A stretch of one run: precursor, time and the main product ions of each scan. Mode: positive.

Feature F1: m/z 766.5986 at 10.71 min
BEGIN PEAKS
(766.595) 273
(711.587) 90
(711.548) 93
(709.537) 161
(708.530) 160
(707.524) 628
(627.549) 166
(587.513) 100
(583.524) 125
(542.512) 171
(361.287) 104
(279.281) 111
(274.100) 107
(187.088) 89
(186.083) 171
(185.082) 333
(184.079) 1000
(146.988) 464
END PEAKS

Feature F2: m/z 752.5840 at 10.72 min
BEGIN PEAKS
(749.657) 52
(749.618) 42
(613.575) 109
(578.546) 35
(392.302) 60
(364.299) 47
(363.302) 220
(361.287) 249
(307.306) 46
(295.325) 34
(294.325) 110
(203.188) 38
(185.083) 243
(184.080) 1000
(146.987) 47
(125.004) 45
(123.119) 39
(121.105) 48
END PEAKS

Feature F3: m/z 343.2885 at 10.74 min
BEGIN PEAKS
(335.298) 29
(265.270) 164
(264.269) 640
(256.260) 44
(249.186) 29
(225.100) 23
(214.809) 23
(198.216) 26
(185.077) 89
(184.074) 1000
(177.123) 36
(166.067) 40
(163.072) 27
(127.005) 26
(125.000) 220
(118.133) 30
(98.985) 77
(95.072) 25
END PEAKS

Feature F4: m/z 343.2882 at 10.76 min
BEGIN PEAKS
(333.200) 30
(265.274) 157
(264.270) 490
(262.227) 24
(256.262) 50
(254.067) 30
(186.077) 32
(185.076) 75
(184.074) 1000
(166.063) 59
(157.847) 30
(126.011) 30
(125.000) 211
(122.107) 24
(110.118) 25
(98.983) 79
(97.088) 24
(96.081) 55
END PEAKS

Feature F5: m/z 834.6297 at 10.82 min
BEGIN PEAKS
(834.629) 312
(777.625) 70
(776.611) 104
(776.557) 104
(775.552) 202
(774.603) 70
(654.638) 63
(653.622) 77
(652.625) 96
(652.563) 153
(651.554) 287
(650.611) 144
(630.577) 91
(629.571) 94
(185.085) 70
(184.080) 1000
(146.987) 360
(125.004) 102
END PEAKS

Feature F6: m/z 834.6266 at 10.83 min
BEGIN PEAKS
(834.625) 268
(832.604) 80
(777.619) 55
(776.617) 126
(776.555) 84
(775.608) 99
(775.553) 203
(774.599) 71
(653.625) 104
(653.573) 65
(652.625) 117
(652.559) 105
(651.553) 317
(650.603) 105
(649.534) 59
(629.578) 97
(184.080) 1000
(146.986) 371
END PEAKS

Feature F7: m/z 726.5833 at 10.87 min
BEGIN PEAKS
(726.584) 185
(668.514) 135
(667.508) 420
(666.504) 1000
(589.572) 76
(587.565) 48
(544.518) 61
(543.511) 299
(542.509) 857
(502.514) 121
(361.286) 54
(339.300) 216
(338.287) 174
(337.284) 352
(186.083) 54
(185.082) 54
(184.079) 234
(146.986) 294
END PEAKS

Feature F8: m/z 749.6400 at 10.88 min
BEGIN PEAKS
(607.578) 32
(606.571) 81
(605.568) 144
(361.287) 30
(186.083) 29
(185.082) 109
(184.079) 1000
(125.002) 24
END PEAKS

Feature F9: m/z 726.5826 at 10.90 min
BEGIN PEAKS
(726.586) 144
(668.506) 91
(667.506) 350
(666.504) 523
(589.564) 89
(543.511) 546
(542.509) 1000
(502.511) 92
(392.305) 170
(339.299) 296
(338.285) 87
(337.284) 598
(294.324) 80
(280.275) 80
(187.084) 93
(186.083) 104
(184.078) 390
(146.986) 344
END PEAKS

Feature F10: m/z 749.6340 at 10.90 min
BEGIN PEAKS
(746.628) 22
(607.577) 25
(606.572) 108
(605.571) 142
(265.261) 21
(186.084) 25
(185.083) 72
(184.079) 1000
END PEAKS

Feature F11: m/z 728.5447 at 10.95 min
BEGIN PEAKS
(726.554) 95
(725.547) 166
(667.472) 228
(666.473) 293
(589.542) 242
(543.481) 162
(542.481) 294
(392.281) 212
(364.253) 121
(340.286) 136
(339.283) 563
(338.266) 162
(337.267) 435
(294.312) 98
(185.073) 114
(184.070) 1000
(146.978) 158
(135.113) 92
END PEAKS

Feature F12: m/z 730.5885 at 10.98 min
BEGIN PEAKS
(591.577) 30
(590.568) 74
(589.568) 87
(393.304) 30
(392.298) 32
(340.301) 70
(339.294) 233
(338.284) 40
(337.277) 125
(308.302) 27
(307.303) 28
(306.282) 26
(185.078) 115
(184.076) 1000
(146.984) 29
(125.002) 30
(123.119) 30
(104.112) 28
END PEAKS

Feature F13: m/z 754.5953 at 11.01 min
BEGIN PEAKS
(613.573) 103
(392.306) 163
(389.319) 76
(365.325) 81
(364.308) 96
(363.301) 437
(361.286) 246
(337.283) 107
(307.314) 71
(294.322) 71
(203.184) 74
(185.082) 108
(184.079) 1000
(155.016) 62
(146.986) 66
(133.104) 69
(131.091) 65
(125.004) 61
END PEAKS

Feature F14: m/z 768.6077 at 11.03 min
BEGIN PEAKS
(768.606) 235
(766.599) 179
(711.552) 68
(710.538) 140
(709.538) 334
(708.529) 110
(707.525) 152
(629.566) 66
(587.510) 58
(585.543) 63
(564.561) 101
(563.556) 147
(361.286) 65
(279.277) 81
(184.079) 1000
(164.014) 89
(146.986) 363
(95.088) 61
END PEAKS

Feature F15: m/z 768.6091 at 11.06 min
BEGIN PEAKS
(768.610) 361
(766.596) 235
(711.548) 101
(710.541) 168
(709.537) 300
(708.524) 155
(707.518) 132
(627.566) 56
(605.568) 62
(565.570) 76
(563.557) 185
(361.280) 62
(279.276) 87
(185.081) 96
(184.078) 1000
(146.985) 561
(121.103) 51
(120.972) 57
END PEAKS

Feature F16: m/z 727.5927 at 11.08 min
BEGIN PEAKS
(727.591) 197
(669.523) 172
(668.518) 298
(666.506) 37
(589.571) 55
(545.525) 98
(544.521) 364
(543.509) 41
(542.506) 103
(522.537) 68
(392.304) 38
(340.304) 38
(339.298) 148
(338.284) 47
(337.282) 150
(185.082) 37
(184.078) 1000
(146.985) 301
END PEAKS

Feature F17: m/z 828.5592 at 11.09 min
BEGIN PEAKS
(826.588) 40
(684.471) 58
(683.467) 74
(572.344) 60
(569.334) 41
(545.397) 42
(513.277) 41
(500.324) 82
(490.372) 40
(489.368) 109
(441.248) 53
(388.193) 72
(363.119) 40
(305.988) 84
(304.099) 104
(185.082) 117
(184.078) 1000
(146.986) 185
END PEAKS

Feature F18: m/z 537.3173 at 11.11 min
BEGIN PEAKS
(537.317) 1000
(495.334) 66
(390.276) 69
(377.322) 76
(372.296) 69
(363.267) 82
(256.996) 68
(252.984) 79
(252.153) 74
(239.147) 73
(231.112) 67
(211.098) 63
(211.052) 78
(208.065) 82
(185.012) 63
(169.025) 63
(125.002) 70
(100.996) 84
END PEAKS

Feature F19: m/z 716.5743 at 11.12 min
BEGIN PEAKS
(699.570) 27
(698.562) 26
(537.515) 27
(536.510) 51
(521.516) 34
(520.516) 40
(519.499) 86
(518.501) 98
(506.499) 45
(339.293) 68
(282.286) 56
(272.264) 31
(265.274) 130
(264.272) 556
(253.276) 25
(252.272) 133
(185.080) 43
(184.076) 1000
END PEAKS

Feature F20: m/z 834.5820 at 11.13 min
BEGIN PEAKS
(834.584) 141
(776.576) 37
(776.516) 45
(775.510) 75
(774.569) 20
(674.430) 21
(652.587) 53
(652.523) 42
(651.519) 85
(630.539) 31
(629.542) 36
(186.074) 34
(185.074) 67
(184.070) 1000
(146.978) 177
(124.997) 38
END PEAKS

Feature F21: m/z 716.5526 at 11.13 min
BEGIN PEAKS
(698.544) 23
(537.498) 43
(536.494) 79
(521.501) 22
(520.496) 39
(519.488) 41
(518.484) 101
(507.489) 26
(506.484) 32
(339.282) 49
(282.274) 61
(272.255) 28
(265.269) 92
(264.264) 481
(253.270) 22
(252.265) 91
(185.072) 44
(184.070) 1000
END PEAKS

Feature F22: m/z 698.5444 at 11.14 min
BEGIN PEAKS
(523.372) 45
(515.471) 51
(444.810) 53
(393.299) 45
(390.776) 45
(364.252) 52
(354.192) 46
(339.283) 153
(337.271) 93
(314.268) 50
(308.288) 81
(293.225) 56
(271.145) 52
(264.259) 114
(233.222) 45
(214.062) 46
(184.071) 1000
(124.996) 137
END PEAKS

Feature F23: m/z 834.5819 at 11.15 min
BEGIN PEAKS
(834.585) 128
(777.590) 21
(776.508) 46
(775.512) 94
(688.459) 21
(687.469) 21
(653.588) 22
(652.591) 23
(652.520) 36
(651.520) 84
(629.538) 54
(522.523) 21
(185.073) 68
(184.070) 1000
(146.979) 158
(124.997) 34
END PEAKS

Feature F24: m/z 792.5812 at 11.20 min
BEGIN PEAKS
(607.564) 108
(606.562) 341
(605.560) 841
(352.290) 53
(341.311) 57
(340.295) 22
(339.294) 47
(267.272) 38
(265.258) 55
(186.078) 28
(185.079) 49
(184.076) 1000
(155.010) 24
(146.983) 50
(137.133) 26
(123.117) 32
(121.102) 24
(97.100) 28
END PEAKS

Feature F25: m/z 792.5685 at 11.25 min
BEGIN PEAKS
(737.514) 33
(607.556) 121
(606.553) 346
(605.549) 941
(352.285) 82
(341.306) 57
(339.288) 74
(267.269) 49
(265.252) 97
(247.241) 39
(222.084) 31
(186.078) 37
(185.075) 110
(184.073) 1000
(146.983) 44
(135.117) 33
(124.999) 32
(109.100) 41
END PEAKS

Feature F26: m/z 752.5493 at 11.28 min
BEGIN PEAKS
(752.542) 110
(749.645) 31
(694.472) 31
(693.470) 96
(570.475) 34
(569.468) 130
(547.491) 44
(392.305) 57
(363.303) 96
(361.285) 66
(269.237) 28
(186.083) 79
(185.081) 97
(184.079) 1000
(146.985) 134
(125.004) 38
(121.105) 26
(119.087) 24
END PEAKS

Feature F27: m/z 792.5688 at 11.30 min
BEGIN PEAKS
(607.556) 113
(606.553) 408
(605.551) 872
(421.272) 33
(354.298) 32
(353.287) 32
(352.285) 81
(342.312) 25
(341.303) 107
(339.289) 55
(267.267) 42
(265.251) 76
(186.080) 28
(185.076) 127
(184.073) 1000
(146.983) 25
(124.999) 38
(121.102) 39
END PEAKS

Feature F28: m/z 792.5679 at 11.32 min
BEGIN PEAKS
(607.554) 106
(606.552) 512
(605.550) 961
(421.273) 34
(352.283) 76
(341.303) 73
(339.287) 63
(267.266) 37
(266.253) 28
(265.252) 91
(186.075) 36
(185.076) 70
(184.073) 1000
(146.982) 49
(135.117) 33
(123.117) 29
(109.101) 47
(95.086) 43
END PEAKS

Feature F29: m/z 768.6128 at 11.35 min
BEGIN PEAKS
(768.613) 361
(766.597) 69
(712.562) 44
(711.548) 94
(710.544) 186
(709.537) 302
(708.534) 47
(707.527) 80
(631.586) 54
(586.540) 43
(585.541) 90
(564.562) 65
(563.561) 203
(279.279) 42
(185.084) 63
(184.079) 1000
(164.013) 56
(146.986) 334
END PEAKS

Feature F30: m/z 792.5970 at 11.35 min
BEGIN PEAKS
(607.577) 110
(606.574) 530
(605.572) 980
(421.286) 28
(354.312) 33
(353.305) 45
(352.295) 120
(342.320) 29
(341.317) 52
(340.305) 28
(339.300) 66
(267.276) 65
(265.260) 89
(185.084) 103
(184.080) 1000
(149.138) 27
(146.988) 33
(109.104) 52
END PEAKS

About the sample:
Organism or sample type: Homo sapiens
Instrument: maXis
Material: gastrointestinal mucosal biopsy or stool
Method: organic extract, maXis
Study: Human dataset
Keywords: Human, Gastrointestinal tract
Accession: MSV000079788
